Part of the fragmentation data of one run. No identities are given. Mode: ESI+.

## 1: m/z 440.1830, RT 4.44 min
103.074 120
107.087 160
168.956 126
172.975 145
198.996 140
205.005 136
205.156 128
213.011 162
214.993 122
224.879 111
238.118 111
241.944 163
261.122 170
269.005 163
281.164 123
293.020 139
299.010 145
302.999 142
318.221 145
321.013 120
333.179 134
349.000 187
367.022 200
376.312 119
409.020 239
431.684 335
432.338 123
440.187 999

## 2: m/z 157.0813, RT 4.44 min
84.090 226
138.989 165
142.980 330
157.081 999

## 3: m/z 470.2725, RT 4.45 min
89.059 573
103.076 217
127.080 158
147.054 113
147.104 113
148.105 140
160.088 112
161.113 204
165.108 177
181.100 121
204.134 143
209.140 147
311.948 132
318.131 160
319.160 112
323.206 116
329.225 116
329.836 154
351.857 162
356.801 120
360.830 132
374.959 111
404.987 133
427.906 121
437.247 116
450.901 131
467.766 167
470.275 999

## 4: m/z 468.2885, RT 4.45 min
89.059 520
101.058 213
103.073 625
117.091 508
118.094 366
133.083 999
134.093 177
147.101 709
157.101 199
173.119 215
177.110 426
191.129 219
203.000 201
221.141 209
228.139 242
228.904 238
237.154 199
247.149 215
253.160 276
265.719 250
321.655 215
336.831 207
341.217 445
388.899 240
420.331 185
448.845 181
456.812 193
459.813 183

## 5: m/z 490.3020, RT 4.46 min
89.060 613
103.075 999
133.085 300
147.101 629
149.113 166
151.084 179
172.100 171
175.092 170
191.124 303
203.057 170
229.168 179
231.134 262
232.122 170
235.155 196
237.040 173
239.149 181
305.163 298
335.177 196
345.920 176
356.212 197
391.183 173
400.833 192
402.845 171
410.399 189
445.994 163
469.064 173
471.988 217
490.295 284

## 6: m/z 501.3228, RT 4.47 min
87.053 103
103.075 999
117.090 156
131.111 107
133.090 132
145.103 79
147.101 486
161.116 146
173.132 112
177.113 335
177.143 87
191.129 105
199.089 87
227.108 91
254.140 94
275.103 78
325.149 111
333.174 80
360.365 100
361.176 82
365.238 79
375.867 83
422.882 94
424.953 84
447.263 111
470.795 114
480.825 96
499.795 91

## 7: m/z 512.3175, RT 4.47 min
89.061 313
101.057 121
103.076 938
133.085 999
147.102 955
148.104 262
159.033 158
173.107 134
177.110 410
203.154 130
235.154 200
246.148 154
249.162 128
283.175 130
315.176 129
329.191 126
349.158 164
367.967 120
380.865 151
385.108 156
389.227 146
433.961 123
460.497 166
474.286 136
489.488 121
498.586 156
507.492 155
510.337 236

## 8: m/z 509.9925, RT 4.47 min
87.046 341
89.073 479
102.069 314
103.076 999
129.052 356
133.084 546
147.107 367
148.103 347
173.109 361
189.117 359
195.108 388
199.101 335
305.132 458
367.270 323
373.217 344
381.251 314
391.228 573
421.129 379
431.958 332
453.952 426
478.278 347
498.498 729
507.288 729
507.498 699
507.611 397
507.658 341
507.954 679
507.996 720

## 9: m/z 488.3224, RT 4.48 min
89.060 399
103.074 450
117.091 589
131.102 300
133.086 999
147.103 841
151.111 355
161.113 304
167.075 435
179.126 428
199.127 527
206.146 388
209.140 348
221.133 384
223.077 410
243.151 300
249.082 285
257.810 439
261.169 322
297.185 560
301.824 344
315.199 509
339.931 311
341.209 501
382.662 348
390.725 443
421.238 285
469.246 490

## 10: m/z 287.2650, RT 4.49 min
149.093 7
195.923 7
226.215 699
226.262 9
227.219 105
230.926 9
264.909 11
270.243 64
271.250 13
285.283 12
287.268 999

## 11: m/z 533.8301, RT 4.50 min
89.060 247
103.077 999
107.068 228
113.064 166
117.090 518
129.094 216
131.105 161
133.083 527
147.102 704
147.129 190
177.113 633
205.141 250
206.148 225
223.150 190
224.131 281
247.082 250
247.148 163
316.853 163
324.201 169
328.207 171
341.219 195
359.197 199
368.264 182
382.857 166
435.225 283
500.269 166
531.367 360
533.833 470

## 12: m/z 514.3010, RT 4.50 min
89.067 213
103.076 999
133.085 273
147.106 204
163.089 194
166.079 236
177.053 234
177.109 367
180.112 184
237.171 202
253.160 175
254.959 179
301.082 227
353.394 211
354.825 231
360.373 219
366.873 184
401.828 198
408.969 215
410.204 175
411.356 207
428.856 229
486.790 175
493.257 181
503.007 250
511.298 211
511.802 417
512.297 200

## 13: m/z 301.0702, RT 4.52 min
89.061 154
133.088 200
144.069 291
170.985 168
209.045 200
243.906 137
255.089 186
269.922 263
274.145 245
278.948 214
282.011 165
287.163 30
299.147 135
301.074 999

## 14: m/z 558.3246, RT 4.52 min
89.060 56
103.075 288
117.094 130
127.113 52
131.068 50
133.116 39
171.099 40
173.096 67
177.115 123
191.121 38
219.046 44
266.881 40
272.882 38
279.149 40
284.174 39
319.146 41
342.217 45
353.227 40
381.820 40
433.242 50
446.242 41
525.302 43
532.338 39
536.495 43
555.853 155
555.986 81
556.348 93
558.326 999

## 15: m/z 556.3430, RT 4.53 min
103.074 807
115.072 188
117.091 999
121.082 199
129.072 213
133.089 348
147.098 524
173.121 217
177.114 430
207.057 192
227.124 151
261.135 207
276.144 246
279.184 156
283.173 262
311.226 182
327.279 158
349.033 164
350.090 166
363.218 170
386.948 147
389.210 154
392.820 180
413.349 209
437.285 186
484.280 147
502.811 252
556.350 203

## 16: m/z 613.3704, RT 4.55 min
87.085 156
89.055 167
103.075 999
117.089 314
121.088 105
121.103 119
129.090 195
133.084 287
145.104 114
147.102 239
148.109 105
161.121 160
173.096 108
177.108 250
191.122 223
201.112 107
217.122 206
223.065 104
224.134 113
231.145 112
239.150 107
349.244 91
367.239 92
368.242 97
375.201 93
531.539 182
597.329 124
611.310 113

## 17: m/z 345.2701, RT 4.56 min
96.084 11
153.109 13
202.093 10
217.071 12
222.172 13
226.215 926
227.219 131
277.098 12
299.266 16
327.196 30
328.660 15
332.903 13
342.940 17
343.207 103
345.274 999

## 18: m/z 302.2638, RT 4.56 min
101.064 190
102.050 160
121.114 308
130.050 209
137.062 181
180.070 66
193.947 261
200.196 73
226.217 832
227.217 127
236.235 423
237.244 190
249.836 87
261.130 66
261.913 221
264.228 118
266.245 999
267.246 574
268.921 174
282.149 200
283.113 209
283.183 155
284.180 219
284.227 212
284.257 223
285.909 82
286.277 139
302.267 251

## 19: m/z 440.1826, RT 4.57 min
103.078 263
127.108 375
147.104 701
171.133 287
177.128 424
199.096 270
207.037 347
222.980 294
251.037 319
263.166 309
276.085 326
291.006 249
327.202 217
338.889 435
364.182 319
370.874 228
375.144 217
383.143 305
385.231 245
385.832 221
394.052 305
394.200 379
395.683 487
399.859 322
425.312 263
431.695 343
434.659 287
440.179 999

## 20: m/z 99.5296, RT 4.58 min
80.017 233
88.024 999
97.026 760

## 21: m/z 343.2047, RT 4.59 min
109.097 92
123.114 64
197.047 48
226.218 284
241.926 71
249.157 63
280.029 61
282.938 74
285.177 49
290.890 70
299.086 52
303.906 66
316.140 16
327.206 101
341.267 55
343.210 999

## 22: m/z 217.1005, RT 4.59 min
167.033 63
170.997 41
176.971 9
189.093 78
190.958 26
198.103 96
199.002 69
217.103 999

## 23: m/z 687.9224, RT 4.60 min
89.063 219
103.074 548
117.092 240
133.087 590
147.098 248
157.103 264
167.071 256
171.102 264
178.115 219
207.053 303
207.139 253
209.140 308
253.164 614
329.883 232
422.225 343
465.769 280
483.783 298
505.816 322
518.360 274
551.974 232
560.125 235
565.701 229
600.856 227
655.371 261
656.379 237
684.780 224
685.952 561
687.928 999

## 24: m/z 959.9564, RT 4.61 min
141.090 262
175.986 193
240.227 205
277.887 275
311.018 262
317.144 266
534.133 104
567.786 155
568.798 145
607.072 240
698.051 262
729.928 297
734.658 107
767.420 177
799.502 218
806.660 180
807.325 123
871.485 215
881.742 133
907.426 364
922.018 177
939.900 107
944.522 158
945.502 294
947.511 114
953.313 190
958.029 155
959.963 999

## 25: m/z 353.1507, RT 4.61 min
144.109 116
185.043 74
189.101 53
202.105 142
206.071 99
230.926 83
237.075 127
245.865 139
275.863 85
280.050 97
287.190 104
311.189 67
326.916 64
332.053 41
336.908 79
338.252 84
338.806 24
348.392 100
351.079 65
351.213 43
353.155 999

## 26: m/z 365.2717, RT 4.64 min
126.051 401
130.017 249
131.105 159
165.067 130
177.127 135
178.114 128
195.096 165
209.061 183
211.959 205
233.065 134
240.232 739
241.236 113
256.158 141
262.219 382
263.213 229
276.157 190
294.230 260
298.198 161
299.945 313
307.277 999
308.276 265
328.874 150
331.001 119
331.227 152
344.928 154
349.257 99
362.892 134
363.169 112

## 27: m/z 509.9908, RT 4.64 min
89.058 184
90.061 94
103.076 999
117.090 634
133.084 648
147.100 589
177.110 197
178.112 143
180.104 105
191.128 232
206.134 86
216.139 166
217.103 91
230.155 109
235.153 183
253.161 100
267.182 256
297.845 95
309.206 95
395.280 114
435.819 88
451.481 87
477.275 86
480.473 114
480.808 112
498.495 308
507.497 420
508.284 112

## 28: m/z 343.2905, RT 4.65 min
183.173 13
240.231 999
241.234 170
242.238 14
343.295 188

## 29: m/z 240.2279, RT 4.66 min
133.096 219
184.960 39
218.025 39
230.922 154
235.082 111
240.230 999

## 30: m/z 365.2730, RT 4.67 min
107.084 453
109.101 377
133.084 584
140.040 100
147.054 761
151.112 476
166.080 584
177.044 192
203.044 400
223.042 500
226.126 661
237.146 246
284.874 546
300.886 915
307.032 292
307.126 507
311.165 507
314.103 676
320.842 661
321.120 392
349.206 899
353.007 353
356.162 277
363.240 999
365.273 907

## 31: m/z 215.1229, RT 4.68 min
105.053 999
106.059 70
123.061 116
178.040 148
208.147 166

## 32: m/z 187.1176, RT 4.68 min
127.036 86
152.949 88
187.120 999

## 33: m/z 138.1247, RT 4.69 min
79.057 278
84.962 291
102.969 999
110.097 224
120.981 933
121.109 214

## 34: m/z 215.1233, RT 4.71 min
105.057 999
167.020 780
174.972 429
190.786 148
192.979 336
198.953 710

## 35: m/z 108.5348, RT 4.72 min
78.002 308
79.017 313
89.599 105
89.720 76
97.026 297
97.514 313
98.511 999

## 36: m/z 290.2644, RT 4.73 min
172.027 51
206.100 71
215.054 49
242.243 122
243.249 63
246.239 75
266.920 35
267.075 89
268.955 62
270.927 46
271.913 47
272.035 66
272.306 60
272.798 27
273.250 12
288.253 51
288.291 182
290.268 999

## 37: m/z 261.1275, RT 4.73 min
100.989 53
101.063 48
158.037 10
243.924 40
250.197 43
261.130 999

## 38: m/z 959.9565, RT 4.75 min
187.111 225
273.156 131
343.189 153
352.247 184
362.102 279
395.205 172
422.142 153
551.045 250
559.217 209
568.178 126
590.835 245
601.476 209
602.142 112
638.156 199
640.972 112
700.457 126
707.268 213
735.380 155
738.173 126
758.207 95
819.334 167
831.223 145
846.640 141
867.867 279
894.601 126
930.018 274
957.992 201
959.958 999

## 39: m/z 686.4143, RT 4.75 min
103.075 999
117.091 651
131.104 542
133.082 503
148.088 430
177.114 713
239.137 449
240.138 546
244.163 368
248.172 438
265.190 395
289.928 569
305.230 422
363.196 376
395.167 341
424.257 349
431.055 399
456.284 345
463.257 387
517.512 314
574.784 380
577.766 356
653.399 372
654.419 453
658.346 422
683.879 337
684.692 441
684.904 399

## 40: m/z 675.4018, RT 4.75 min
89.059 60
103.075 156
131.070 56
136.090 61
147.105 155
161.117 78
175.113 65
177.114 182
227.143 57
235.158 55
253.161 52
303.119 57
328.203 60
333.231 55
341.174 55
377.180 67
425.266 78
478.265 67
508.303 58
577.319 53
584.751 65
625.441 60
651.534 55
657.827 58
672.912 186
673.213 53
673.427 235
675.403 999

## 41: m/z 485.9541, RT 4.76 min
77.058 325
87.058 342
89.061 289
103.074 999
117.095 578
133.084 605
135.107 266
162.119 289
177.115 536
191.122 322
194.124 358
202.117 457
209.128 292
221.942 352
232.110 473
291.199 276
305.172 440
310.829 302
329.878 417
375.214 292
378.870 618
404.187 266
406.365 286
410.832 365
421.242 407
430.204 355
447.752 312
483.898 292

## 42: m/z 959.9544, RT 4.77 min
225.074 88
243.076 107
334.902 95
355.919 138
374.073 131
379.222 101
452.158 100
485.367 107
506.486 126
520.634 204
641.684 323
696.412 116
700.312 112
728.246 91
768.685 101
792.935 132
797.680 113
798.742 170
825.971 89
826.098 107
844.772 177
863.305 104
867.482 146
873.631 101
890.278 112
918.861 128
957.823 86
959.964 999

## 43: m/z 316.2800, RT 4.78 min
97.097 261
109.063 278
121.092 340
199.038 217
230.014 111
250.247 387
260.226 141
263.240 155
279.254 199
280.263 999
280.990 202
281.267 193
285.082 88
285.146 261
298.282 431
299.093 64
299.270 123
313.093 141
316.279 196

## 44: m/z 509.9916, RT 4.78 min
89.058 366
103.058 235
103.108 203
117.089 567
133.085 222
147.100 953
171.010 215
177.112 596
197.192 213
215.128 252
246.152 227
279.183 200
292.146 291
317.112 257
325.866 281
391.966 386
418.082 215
423.654 205
442.999 215
452.941 215
454.926 208
460.991 313
469.316 203
481.260 213
498.499 728
507.495 999
507.826 222
507.986 313

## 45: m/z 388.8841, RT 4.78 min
94.064 431
215.092 279
230.125 300
252.940 308
260.038 348
299.913 340
314.991 286
316.846 232
328.929 366
329.193 228
332.860 279
334.867 395
342.211 275
350.886 300
351.113 337
353.206 300
359.854 311
365.876 355
367.141 246
368.882 492
369.881 373
370.875 420
370.918 279
371.224 264
386.888 286
387.131 630
387.216 243
388.888 999

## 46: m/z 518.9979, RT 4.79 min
103.085 160
124.081 235
147.103 262
150.961 174
170.976 176
177.114 404
188.029 155
219.121 161
227.060 300
235.971 161
253.193 208
276.175 173
301.966 163
339.942 166
352.879 197
395.475 166
403.144 179
410.370 171
435.958 165
445.994 182
481.000 233
489.003 181
498.490 412
507.499 999
507.990 315
511.178 209
516.505 158
516.967 163

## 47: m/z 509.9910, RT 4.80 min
89.060 345
103.075 551
133.085 235
177.123 586
196.122 313
209.139 255
239.151 329
267.122 425
308.862 248
323.192 222
349.252 239
389.213 338
390.958 370
391.211 251
395.485 277
434.950 245
437.765 264
447.865 274
455.008 268
459.926 374
498.485 586
499.499 277
501.998 264
507.189 235
507.495 999
507.823 293
507.999 425
509.987 248

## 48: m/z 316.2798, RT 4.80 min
161.140 201
185.078 165
221.003 261
260.141 269
272.890 227
278.243 175
279.153 152
280.267 999
281.264 769
299.169 266
302.316 320

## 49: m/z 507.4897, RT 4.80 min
85.066 254
133.088 280
147.101 194
163.042 277
177.114 189
234.130 210
235.149 202
249.163 251
279.115 189
283.171 184
288.912 204
308.915 269
326.160 269
334.863 298
361.167 181
376.261 199
395.486 197
404.847 189
417.130 215
433.472 334
452.512 243
453.946 249
460.027 267
489.784 285
497.231 370
498.492 999
498.979 194
499.591 230

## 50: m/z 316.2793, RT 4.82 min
86.059 21
95.052 20
96.089 21
97.067 25
109.106 16
112.081 25
126.131 15
197.189 127
214.212 62
235.237 40
250.252 173
251.255 47
260.235 29
262.250 25
263.233 42
272.887 21
278.242 94
279.260 30
280.262 999
281.228 16
281.265 223
281.315 24
281.351 16
289.968 21
298.274 226
299.273 41
309.079 20
316.283 184

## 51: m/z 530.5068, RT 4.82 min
89.058 199
102.064 220
103.073 368
103.109 164
117.092 172
147.101 204
155.144 147
167.106 142
183.106 138
197.117 186
247.927 152
265.931 253
275.212 152
283.093 138
361.925 155
417.174 194
429.342 194
478.084 138
485.217 202
507.497 269
508.282 199
509.213 183
512.993 142
516.509 147
519.012 152
524.782 147
528.316 999
528.819 619

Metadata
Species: Homo sapiens
MS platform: maXis
Study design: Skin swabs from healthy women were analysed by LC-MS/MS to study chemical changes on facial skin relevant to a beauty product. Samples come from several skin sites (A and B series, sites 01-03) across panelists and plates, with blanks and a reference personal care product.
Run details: method: C18 reverse phase, ESI positive, maXis; clinical group: healthy; material: facial skin swab; extract: ethanol-water 1:1
Study: Shiseido skin samples
